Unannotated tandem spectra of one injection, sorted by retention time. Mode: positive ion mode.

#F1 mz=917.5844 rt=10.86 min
s above 50% of base peak | 551.2638 917.5850 552.2689 639.2823
m 15-50% | 640.2855 553.2728
w below 15% | 830.5732 831.5799 607.2527 641.2762 885.5580 638.2719 579.2560 608.2559

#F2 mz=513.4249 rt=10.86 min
s above 50% of base peak | 513.4233
m 15-50% | 256.2484
w below 15% | 283.2526 356.3796 284.2581 357.3834 257.2539 511.2075 511.3979 511.5880 511.5127 311.1503 271.1449 183.0424 496.4955 511.2988 511.2523 510.5740

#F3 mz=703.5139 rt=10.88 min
s above 50% of base peak | 703.5140
m 15-50% | 591.3851
w below 15% | 592.3935 479.2553 701.5264 701.5577 593.3862 97.0744 700.5529 311.2617 322.1535 480.2587 161.1120 149.1109 447.2387 462.2780 83.0560 255.1946 409.3837 647.4504 145.0791 286.1375

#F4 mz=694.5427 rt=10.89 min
s above 50% of base peak | 694.5433 438.2950
m 15-50% | 630.5424
w below 15% | 374.2961 631.5464 439.3023 440.2968 289.1682 376.3112 692.5371 632.5556 691.5417 559.5040 692.5878 560.5008 309.2071 253.0619

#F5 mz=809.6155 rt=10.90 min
s above 50% of base peak | 809.6141
w below 15% | 527.3481 184.0556 806.6572 807.6226 583.2495 745.6382 768.5690 245.1051 610.5506 405.2553 149.1070 529.3744 675.4943

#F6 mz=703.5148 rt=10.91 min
s above 50% of base peak | 703.5129
m 15-50% | 591.3872
w below 15% | 701.5723 592.3873 700.5592 479.2543 147.0941 255.1982 135.0939 409.3688 293.2014 95.0596 215.1654 311.2688 445.3041 201.1446 593.3997 121.0772 189.1464 635.4680 119.0605 309.2075

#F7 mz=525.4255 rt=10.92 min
s above 50% of base peak | 525.4250 522.5943
m 15-50% | 523.5958 269.2132
w below 15% | 270.2144 523.2839 159.0982 173.1134 235.1177 157.0766 133.0790 161.1116 199.1271 105.0430 213.1465 185.1148 523.4120 296.3185 91.0284 134.0798 269.1774 242.1710

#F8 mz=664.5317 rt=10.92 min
s above 50% of base peak | 664.5322
m 15-50% | 600.5322 408.2836
w below 15% | 601.5399 344.2837 409.2870 661.4753 345.2893 279.1064 602.5280 662.5056 661.5417 136.0516 346.2993 276.2134 358.3081 422.2980 410.2805 607.4574 649.4930 405.2591 137.0538

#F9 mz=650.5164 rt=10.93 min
s above 50% of base peak | 650.5166
m 15-50% | 586.5153 394.2672 587.5203
w below 15% | 330.2664 395.2690 332.2826 331.2716 647.4337 648.5218 113.0349 647.5107 588.5289 137.0583 348.2774 589.4444 396.2713 369.1889 333.2854 404.3031 84.9988

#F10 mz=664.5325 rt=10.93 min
s above 50% of base peak | 664.5325
m 15-50% | 408.2857 600.5336
w below 15% | 344.2842 601.5377 279.1087 661.4798 409.2872 662.4860 345.2855 422.2968 602.5423 410.2867 136.0475 661.5471 346.2987 206.1354 662.5616 358.3030 603.4783 495.2569 411.2833

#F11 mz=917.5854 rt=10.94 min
s above 50% of base peak | 917.5818 639.2817
m 15-50% | 885.5579 886.5615 579.2585 640.2855 607.2529 580.2645
w below 15% | 552.2693 565.2441 641.2877 799.5594 608.2560 887.5640 503.2400 606.2489 521.2512 581.2649 800.5577 638.2720 504.2427 858.5671

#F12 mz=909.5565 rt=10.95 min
s above 50% of base peak | 631.2526 909.5536
m 15-50% | 632.2573 537.2236 581.2195 628.2404 555.2380 613.2471
w below 15% | 587.2590 629.2421 538.2301 614.2442 556.2386 630.2277 633.2620 906.5492 588.2635 907.6033 906.6529 582.2154 539.2297 627.2397

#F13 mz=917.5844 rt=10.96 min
s above 50% of base peak | 917.5844 639.2819
m 15-50% | 885.5575 579.2589 640.2853 886.5610 607.2549 580.2636
w below 15% | 565.2433 552.2704 608.2571 606.2463 799.5571 503.2419 887.5631 641.2885 521.2495 553.2750 800.5590 581.2659 566.2487 638.2755

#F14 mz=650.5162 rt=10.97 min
s above 50% of base peak | 650.5186
m 15-50% | 586.5151 394.2676
w below 15% | 330.2667 587.5184 429.3691 428.3780 395.2726 648.5193 647.5104 647.4316 588.5244 332.2819 348.2775 331.2699 648.4581 591.4726 392.2694 395.1749 303.2252 150.1148 396.2664

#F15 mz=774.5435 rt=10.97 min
s above 50% of base peak | 731.5037 774.5503 732.5057 163.9879
m 15-50% | 633.5202 772.5705 771.6199 120.9424 463.2177 634.5255 307.2884
w below 15% | 145.9758 612.5439 184.0552 104.0795 110.0454 635.5263 611.5398 464.2135 445.2640 733.5053 132.0773

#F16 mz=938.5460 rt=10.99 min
s above 50% of base peak | 601.2296 602.2321
m 15-50% | 603.2296 629.2260
w below 15% | 660.2418 555.1874 661.2510 630.2275 879.5311 604.2341 938.5493 662.2474 556.1893 628.2214 880.5344 574.2438 631.2264 543.2202 525.2087

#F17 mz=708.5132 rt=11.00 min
s above 50% of base peak | 607.3908 551.3263 663.4543 495.2634
m 15-50% | 608.3929 552.3311 664.4565 496.2669
w below 15% | 439.1979 665.4598 609.3968 553.3339 497.2698 440.2017

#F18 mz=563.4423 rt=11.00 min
s above 50% of base peak | 563.4410
m 15-50% | 307.1902
w below 15% | 95.0220 308.1942 561.4389 309.2046 109.0747 145.0773 175.1271 560.5225 561.3652 159.0915 211.1305 107.0571 121.0775 163.0920 135.0934 560.4330 133.0768 119.0589 147.0951 173.1140

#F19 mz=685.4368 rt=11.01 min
s above 50% of base peak | 685.4366

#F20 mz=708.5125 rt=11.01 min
s above 50% of base peak | 551.3268 607.3903 495.2629 663.4543
m 15-50% | 608.3931 552.3304 664.4578 496.2662 439.1980
w below 15% | 609.3972 665.4602 553.3342 497.2686 440.2023

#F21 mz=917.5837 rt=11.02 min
s above 50% of base peak | 917.5848 639.2808
m 15-50% | 579.2592 885.5598 640.2831 607.2554 580.2651 886.5573
w below 15% | 565.2441 552.2677 521.2532 608.2609 799.5573 503.2419 593.2365 606.2531 887.5672 643.2760 566.2430 641.2832 581.2720 254.2332

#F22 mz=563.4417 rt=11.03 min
s above 50% of base peak | 563.4417
w below 15% | 307.1934 145.0788 308.1989 131.0621 105.0430 211.1305 560.5159 161.1111 159.0945 173.1178 171.0965 561.3983 310.2951 197.1147 143.0613 213.1463 133.0778 309.2036 175.1270 123.0566 227.1622

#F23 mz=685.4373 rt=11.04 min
s above 50% of base peak | 685.4373

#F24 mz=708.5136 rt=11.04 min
s above 50% of base peak | 551.3267 607.3897 495.2628 663.4544
m 15-50% | 608.3931 552.3293 664.4581 496.2677 439.1992
w below 15% | 609.3974 553.3308 665.4587 440.2029 497.2724

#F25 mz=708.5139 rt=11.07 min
s above 50% of base peak | 551.3264 607.3899 495.2635 663.4542
m 15-50% | 664.4576 608.3939 496.2656 552.3294
w below 15% | 439.2005 665.4631 553.3335 438.2965 639.4975 609.3937 440.2065 706.5574 644.5449 497.2720 705.5613 374.2979 705.5105 705.4522

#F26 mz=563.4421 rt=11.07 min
s above 50% of base peak | 563.4413
m 15-50% | 560.5175
w below 15% | 307.1925 561.5214 561.4307 561.3951 309.2110 145.0776 159.0971 561.3408 310.2955 109.0758 199.1332 308.2004 276.2563 119.0596 264.2538 121.0739 157.0797 149.1149 133.0739 267.2487

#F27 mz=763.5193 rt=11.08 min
s above 50% of base peak | 101.0438 760.6347
m 15-50% | 761.6458
w below 15% | 761.5822 377.2257 196.0783 102.1012 383.3505 693.5375 177.1087 201.1490 760.5184 158.9433 428.3694 90.9482 384.3628 707.4898 181.0693 184.0476 379.3299 269.1876

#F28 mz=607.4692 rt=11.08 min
s above 50% of base peak | 323.1875 607.4672
m 15-50% | 324.1900
w below 15% | 325.2055 605.4492 605.5110 296.3211 352.3797 604.5035 605.3853 123.0160 145.0789

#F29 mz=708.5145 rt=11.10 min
s above 50% of base peak | 551.3258 607.3902 495.2614 663.4543
m 15-50% | 608.3951 664.4553 496.2642 552.3324 439.1974 438.2995 644.5582
w below 15% | 639.4915 705.5623 553.3321 706.5600 665.4634 645.5580 374.2873 145.0815 453.3371 706.6068 640.5002

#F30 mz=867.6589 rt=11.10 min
s above 50% of base peak | 867.6580
w below 15% | 591.2552 796.5184 797.5389 592.2630 864.6899 865.6230 158.9460 865.6713 585.3964 593.2748 803.6287 333.1571 863.6655 798.5376 864.5603 851.5319 800.5739 178.0851 115.0488

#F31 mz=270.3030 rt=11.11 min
s above 50% of base peak | 270.3035
m 15-50% | 186.2031 226.2374
w below 15% | 187.2077 102.1016 184.1870 227.2426 268.2492 147.0932

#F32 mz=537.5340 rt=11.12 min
s above 50% of base peak | 282.2670
m 15-50% | 299.2945 283.2702 281.2839
w below 15% | 300.2997

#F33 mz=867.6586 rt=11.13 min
s above 50% of base peak | 867.6582
w below 15% | 797.5388 796.5252 865.6894 591.2534 864.6904 864.6431 811.4506 195.0844 865.5892 585.3954 104.0832 623.4060 559.5142 804.6451 865.4307 863.6583 153.0298 373.1865 711.5332 800.6061

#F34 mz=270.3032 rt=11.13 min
s above 50% of base peak | 270.3020
m 15-50% | 186.2036
w below 15% | 226.2359 184.1856 102.1011 227.2444 268.2572 187.2035 231.1022

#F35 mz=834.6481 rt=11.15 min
s above 50% of base peak | 834.6470
w below 15% | 831.6222

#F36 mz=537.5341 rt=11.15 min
s above 50% of base peak | 282.2677
m 15-50% | 281.2832 299.2953 283.2701
w below 15% | 537.5347 264.2568 300.3039

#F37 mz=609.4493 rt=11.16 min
s above 50% of base peak | 609.4496
w below 15% | 607.4708 325.2037 283.2542 353.2412 109.0753 296.3227 282.2726 352.3885 606.5515 607.3716 606.4741 606.6528 353.3909 607.3146 323.1871 299.2928 324.1924 352.2441 591.6644 293.2184 281.2841

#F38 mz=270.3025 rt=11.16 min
s above 50% of base peak | 270.3023
m 15-50% | 186.2038
w below 15% | 226.2368 184.1864 187.2073 268.2501 97.0721 230.1252 83.0564 109.0742 254.2308 102.0992 85.0713 124.0606 145.0805

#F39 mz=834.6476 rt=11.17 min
s above 50% of base peak | 834.6478

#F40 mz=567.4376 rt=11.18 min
s above 50% of base peak | 567.4371 565.4567
m 15-50% | 311.1866
w below 15% | 309.2074 507.4167 564.4469 508.4169 311.2242 564.6045 315.2177 159.0947 279.2170 312.1922 173.1119 147.0971 135.0930 313.1945 251.1586 133.0760 314.2741

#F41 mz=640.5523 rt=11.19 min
s above 50% of base peak | 640.5506
m 15-50% | 638.5347 297.1951 638.4807
w below 15% | 637.4798 295.1815 84.9999 353.1999 195.1554 381.2334 267.2567 193.1411 354.2003 175.1274 383.2500 298.1971 144.0792 310.2998 323.2149 165.1442 109.0746 303.2765

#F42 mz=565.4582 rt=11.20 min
s above 50% of base peak | 565.4580
m 15-50% | 563.4456 309.2074
w below 15% | 311.2260 311.1920 310.2086 161.1103 133.0762 307.2018 81.0395 145.0808 563.3785 264.2549 147.0935 135.0932 159.0975 563.3412 312.2281 213.1443 149.1100 310.2968 507.4154

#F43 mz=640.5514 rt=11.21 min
s above 50% of base peak | 640.5530
m 15-50% | 638.5347 297.1947 85.0002
w below 15% | 637.4788 381.2314 638.4863 295.1772 383.2508 353.2001 267.2580 144.0793 195.1560 310.3008 285.2678 323.2137 193.1429 95.0583 177.1461 261.0957 99.0160 354.2025

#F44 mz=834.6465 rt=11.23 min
s above 50% of base peak | 834.6480
w below 15% | 831.6177 831.1163 832.6181 830.6241 404.3438 496.3264 289.1666 341.1956 779.5179 768.5952 497.3362

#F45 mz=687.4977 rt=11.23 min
s above 50% of base peak | 687.4979 279.1083
m 15-50% | 685.4354
w below 15% | 280.1123

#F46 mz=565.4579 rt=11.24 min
s above 50% of base peak | 565.4583
m 15-50% | 311.2244 563.4465
w below 15% | 309.2051 307.1939 310.2965 264.2555 562.4479 563.3826 282.2711 562.5372 159.0953 147.0966 121.0748 310.2127 562.4040 221.0978 107.0597 135.0927 187.1317 295.0951 163.1314

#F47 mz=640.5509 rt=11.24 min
s above 50% of base peak | 640.5510
m 15-50% | 638.5349 297.1944 84.9988
w below 15% | 295.1768 353.1996 637.4852 195.1560 383.2542 296.1810 177.1451 261.1032 637.5369 97.0734 285.2654 323.2141 354.2007 267.2545 193.1437 111.0905 298.1993 151.1243

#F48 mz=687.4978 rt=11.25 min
s above 50% of base peak | 279.1088 687.4982 685.4376
m 15-50% | 280.1112
w below 15% | 281.1115

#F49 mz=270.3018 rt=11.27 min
s above 50% of base peak | 270.3026
m 15-50% | 186.2029
w below 15% | 226.2367 69.0378 102.1009 171.0970 184.1865 133.0768 145.0803 187.2053 230.1260 227.2351 157.0794 268.2530

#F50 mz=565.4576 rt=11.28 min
s above 50% of base peak | 565.4568
m 15-50% | 563.4413 309.2073
w below 15% | 264.2541 307.1945 310.2133 265.2592 282.2663 147.0941 133.0771 161.1107 135.0927 175.1277 145.0772 308.2011 119.0600 310.3012 311.2220 563.3721 229.1793 252.2538 562.5197

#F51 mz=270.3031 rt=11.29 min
s above 50% of base peak | 270.3024
m 15-50% | 186.2024
w below 15% | 226.2383 187.2062 184.1890 102.1025 185.1891 254.2311 93.0423 114.0995

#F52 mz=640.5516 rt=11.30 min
s above 50% of base peak | 640.5528 638.5360
m 15-50% | 297.1929 84.9989
w below 15% | 637.4836 295.1784 177.1435 195.1562 267.2560 285.2681 144.0784 384.2771 385.2833 193.1381 353.2015 261.0957 111.0927 171.0482 151.1261 298.2034 323.2126 81.0382

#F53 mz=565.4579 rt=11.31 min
s above 50% of base peak | 565.4583
m 15-50% | 563.4406
w below 15% | 309.2081 264.2556 307.1951 121.0764 107.0583 135.0936 159.0959 213.1456 131.0612 282.2657 161.1120 147.0948 308.1962 109.0751 119.0596 151.0896 133.0772 105.0421 95.0583 173.1145

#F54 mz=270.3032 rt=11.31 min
s above 50% of base peak | 270.3032
m 15-50% | 186.2031
w below 15% | 226.2384 187.2072 173.1139 100.0855 268.2518 213.0942 155.0829 102.0991 170.1681

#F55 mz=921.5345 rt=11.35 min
s above 50% of base peak | 625.2211 643.2327
m 15-50% | 626.2234 627.2192 644.2324 919.6882 645.2317 921.5341
w below 15% | 903.5253 628.2183 642.2227 904.5267 583.2131 593.1923 646.2313 551.2629 905.5239 639.2791 552.2663 565.1977 582.2016 918.5909

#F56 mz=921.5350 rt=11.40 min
s above 50% of base peak | 625.2217
m 15-50% | 627.2198 626.2266 643.2311 645.2311 644.2324
w below 15% | 921.5369 628.2225 904.5334 903.5206 905.5280 642.2277 593.1971 583.2115 919.6832 621.2685 565.1967 646.2322 906.5189 622.2710 918.5868 591.2648

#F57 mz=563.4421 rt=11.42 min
s above 50% of base peak | 563.4413
w below 15% | 560.5215 309.2062 133.0788 561.3986 145.0793 95.0586 159.0964 307.1923 561.5235 185.1127 119.0595 149.1110 173.1133 201.1467 107.0574 199.1303 197.1160 213.1487 121.0728 131.0640 211.1292

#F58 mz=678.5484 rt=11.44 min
s above 50% of base peak | 678.5479
m 15-50% | 422.3004 614.5486 358.2998
w below 15% | 615.5502 423.3029 359.3040 331.2531 676.5410 150.0678 332.2568 676.5939 136.0498 360.3109 675.5916 616.5576 424.3020

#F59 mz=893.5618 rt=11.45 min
s above 50% of base peak | 539.2401
m 15-50% | 540.2436 893.5607 615.2591
w below 15% | 616.2609 541.2455 614.2538

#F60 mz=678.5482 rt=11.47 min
s above 50% of base peak | 678.5474
m 15-50% | 422.3002 614.5481
w below 15% | 358.2995 615.5510 423.3048 359.3037 424.3018 616.5571 360.3139 150.0674 331.2539 220.1507 136.0505

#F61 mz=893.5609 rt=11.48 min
s above 50% of base peak | 539.2396
m 15-50% | 540.2442 893.5618 615.2572
w below 15% | 616.2616 541.2448 614.2509 583.2374

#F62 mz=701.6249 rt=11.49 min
s above 50% of base peak | 336.3173 400.3175
m 15-50% | 108.0215 401.3213 337.3204
w below 15% | 402.3219 382.3066 383.3105 699.5417 293.1244 338.3215

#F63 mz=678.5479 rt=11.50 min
s above 50% of base peak | 678.5474
m 15-50% | 422.3010 614.5482 358.3000
w below 15% | 615.5509 423.3040 359.3029 424.3009 616.5554 360.3141 136.0495 150.0667

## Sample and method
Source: Sarcophyton glaucum
Mass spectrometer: maXis
Preparation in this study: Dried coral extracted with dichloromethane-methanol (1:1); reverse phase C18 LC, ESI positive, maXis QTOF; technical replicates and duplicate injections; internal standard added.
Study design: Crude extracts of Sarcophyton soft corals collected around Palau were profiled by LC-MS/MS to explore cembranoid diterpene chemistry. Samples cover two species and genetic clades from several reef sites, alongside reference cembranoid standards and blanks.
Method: C18 reverse phase, ESI positive, maXis
Latitude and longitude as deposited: 6.98 N, 134.22 E
Extract: dichloromethane-methanol (1:1)
Setting: Peleliu
Strain: S. glaucum clade F
Material: soft coral crude extract
Title: Sarcophyton coral samples from Palau
